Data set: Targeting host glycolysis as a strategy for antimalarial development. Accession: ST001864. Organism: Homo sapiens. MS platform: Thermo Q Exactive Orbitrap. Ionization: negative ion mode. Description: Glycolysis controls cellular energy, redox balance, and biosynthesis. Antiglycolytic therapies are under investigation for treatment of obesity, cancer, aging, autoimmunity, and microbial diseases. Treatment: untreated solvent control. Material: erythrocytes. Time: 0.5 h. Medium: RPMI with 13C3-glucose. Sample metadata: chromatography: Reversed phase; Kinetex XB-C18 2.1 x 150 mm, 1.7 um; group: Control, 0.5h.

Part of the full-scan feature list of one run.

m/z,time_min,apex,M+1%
223.072,0.06,6.9e3,-
173.056,0.08,7.2e3,-
167.081,0.09,7.8e3,-
188.030,0.10,8.6e3,-
165.058,0.11,8.7e3,-
163.050,0.14,7.3e3,-
143.008,0.15,7.4e3,-
159.047,0.15,7.0e3,-
83.049,0.17,6.8e3,-
353.049,0.18,8.0e3,-
115.030,0.18,7.9e3,-
183.004,0.18,7.5e3,-
77.011,0.18,6.8e3,-
148.024,0.18,6.5e3,-
235.961,0.19,8.1e3,-
163.039,0.19,7.0e3,-
92.033,0.21,9.1e3,-
74.989,0.22,7.3e3,-
370.923,0.26,9.7e3,-
101.006,0.26,7.5e3,-
195.077,0.27,9.6e3,-
118.049,0.27,7.6e3,-
134.060,0.27,6.6e3,-
223.118,0.27,6.2e3,-
434.266,0.28,8.8e3,-
200.173,0.28,8.4e3,-
69.009,0.28,8.3e3,-
157.011,0.28,8.3e3,-
204.085,0.28,7.6e3,-
186.051,0.28,7.2e3,-
131.008,0.28,7.1e3,-
116.931,0.30,8.0e3,-
232.869,0.32,7.6e3,-
163.039,0.32,7.0e3,-
201.112,0.34,7.2e3,-
207.105,0.34,6.0e3,-
141.054,0.35,7.9e3,-
63.991,0.35,7.6e3,-
208.072,0.35,7.5e3,-
168.029,0.35,7.2e3,-
291.989,0.36,7.4e3,-
177.058,0.36,7.4e3,-
192.077,0.37,7.4e3,-
125.927,0.37,7.3e3,-
193.061,0.39,7.7e3,-
228.204,0.40,9.8e3,-
225.087,0.40,9.5e3,-
318.974,0.40,8.9e3,-
142.086,0.40,8.8e3,-
109.022,0.40,7.9e3,-
242.220,0.40,7.9e3,-
116.919,0.40,7.6e3,-
60.007,0.40,7.5e3,-
183.004,0.40,7.5e3,-
175.995,0.40,7.1e3,-
99.055,0.40,6.5e3,-
137.042,0.40,5.7e3,-
198.051,0.41,8.8e3,-
178.043,0.41,6.9e3,-
73.019,0.43,8.8e3,-
172.097,0.43,8.4e3,-
264.160,0.43,8.2e3,-
118.968,0.43,7.9e3,-
171.047,0.43,7.8e3,-
89.924,0.44,6.6e3,-
159.065,0.45,9.8e3,-
124.002,0.45,8.0e3,-
213.149,0.45,6.1e3,-
115.030,0.47,7.3e3,-
210.060,0.47,7.1e3,-
83.049,0.47,6.7e3,-
177.058,0.47,6.0e3,-
170.027,0.48,8.1e3,-
151.014,0.48,7.6e3,-
83.026,0.49,7.1e3,-
218.958,0.51,7.9e3,-
160.060,0.51,7.1e3,-
141.054,0.51,7.0e3,-
179.081,0.51,6.7e3,-
189.077,0.52,7.2e3,-
115.001,0.52,6.9e3,-
149.023,0.54,8.2e3,-
77.011,0.54,8.0e3,-
369.925,0.56,8.5e3,-
151.061,0.56,7.9e3,-
201.112,0.56,7.7e3,-
175.071,0.56,7.2e3,-
123.044,0.57,9.5e3,-
192.077,0.57,7.0e3,-
167.081,0.57,6.8e3,-
291.989,0.57,6.3e3,-
169.122,0.58,9.6e3,-
200.173,0.58,8.6e3,-
318.974,0.58,8.4e3,-
173.046,0.58,8.2e3,-
171.047,0.58,5.9e3,-
210.921,0.60,8.2e3,-
116.931,0.60,6.7e3,-
188.971,0.61,9.5e3,-
187.133,0.61,8.3e3,-
165.029,0.61,6.7e3,-
131.089,0.64,7.0e3,-
143.020,0.65,8.6e3,-
80.000,0.65,8.2e3,-
141.010,0.65,7.4e3,-
153.040,0.65,7.0e3,-
109.998,0.66,1.0e4,-
178.971,0.66,1.0e4,-
95.979,0.66,9.8e3,-
130.094,0.66,8.8e3,-
223.118,0.66,8.5e3,-
185.056,0.66,8.4e3,-
232.869,0.66,8.1e3,-
171.065,0.66,7.0e3,-
180.058,0.66,6.3e3,-
185.081,0.67,8.8e3,-
208.072,0.67,6.4e3,-
184.035,0.69,1.0e4,-
125.023,0.69,9.6e3,-
97.028,0.69,9.2e3,-
86.000,0.69,8.1e3,-
192.077,0.69,7.6e3,-
193.061,0.69,6.9e3,-
92.033,0.70,9.9e3,-
167.056,0.70,8.8e3,-
83.049,0.73,8.0e3,-
165.058,0.73,7.8e3,-
94.039,0.73,7.6e3,-
180.049,0.73,6.4e3,-
157.097,0.74,1.0e4,-
187.133,0.75,9.7e3,-
164.034,0.75,9.2e3,-
115.021,0.75,9.1e3,-
163.039,0.75,7.8e3,-
135.970,0.75,6.0e3,-
195.077,0.77,9.9e3,-
125.927,0.77,8.9e3,-
141.054,0.77,8.9e3,-
149.023,0.77,8.0e3,-
131.089,0.77,6.1e3,-
61.988,0.79,8.0e3,-
121.050,0.79,7.9e3,-
208.072,0.79,6.6e3,-
139.022,0.79,6.4e3,-
101.006,0.81,9.1e3,-
238.119,0.81,7.2e3,-
148.039,0.81,6.5e3,-
115.002,0.83,5.9e3,-
151.014,0.84,7.5e3,-
151.061,0.86,8.3e3,-
213.149,0.86,7.4e3,-
131.008,0.86,7.4e3,-
208.061,0.87,1.0e4,-
162.055,0.87,9.4e3,-
264.160,0.87,7.7e3,-
157.011,0.88,8.5e3,-
164.034,0.88,8.4e3,-
109.022,0.88,8.0e3,-
141.010,0.88,7.6e3,-
184.035,0.88,7.0e3,-
172.097,0.90,9.5e3,-
167.081,0.90,8.7e3,-
172.957,0.90,8.7e3,-
219.175,0.90,7.2e3,-
238.119,0.90,7.0e3,-
125.023,0.90,6.9e3,-
165.029,0.90,6.7e3,-
180.066,0.91,8.9e3,-
209.057,0.91,8.6e3,-
180.058,0.91,7.8e3,-
253.119,0.91,7.6e3,-
73.019,0.91,7.5e3,-
159.014,0.92,1.0e4,-
210.921,0.92,9.8e3,-
434.266,0.92,9.1e3,-
111.044,0.92,9.0e3,-
178.050,0.92,9.0e3,-
318.974,0.92,9.0e3,-
175.995,0.92,8.5e3,-
63.991,0.92,8.3e3,-
172.072,0.92,8.3e3,-
143.020,0.92,8.0e3,-
186.051,0.92,8.0e3,-
235.961,0.92,7.7e3,-
124.002,0.92,7.6e3,-
140.082,0.92,7.5e3,-
219.007,0.92,7.3e3,-
69.009,0.92,7.1e3,-
80.964,0.92,7.1e3,-
163.075,0.92,6.0e3,-
195.076,0.93,1.0e4,-
198.051,0.93,9.7e3,-
218.958,0.93,9.5e3,-
142.013,0.93,9.4e3,-
185.056,0.93,9.4e3,-
116.919,0.93,8.7e3,-
173.056,0.93,8.5e3,-
138.038,0.93,8.4e3,-
275.966,0.93,8.1e3,-
183.040,0.93,7.9e3,-
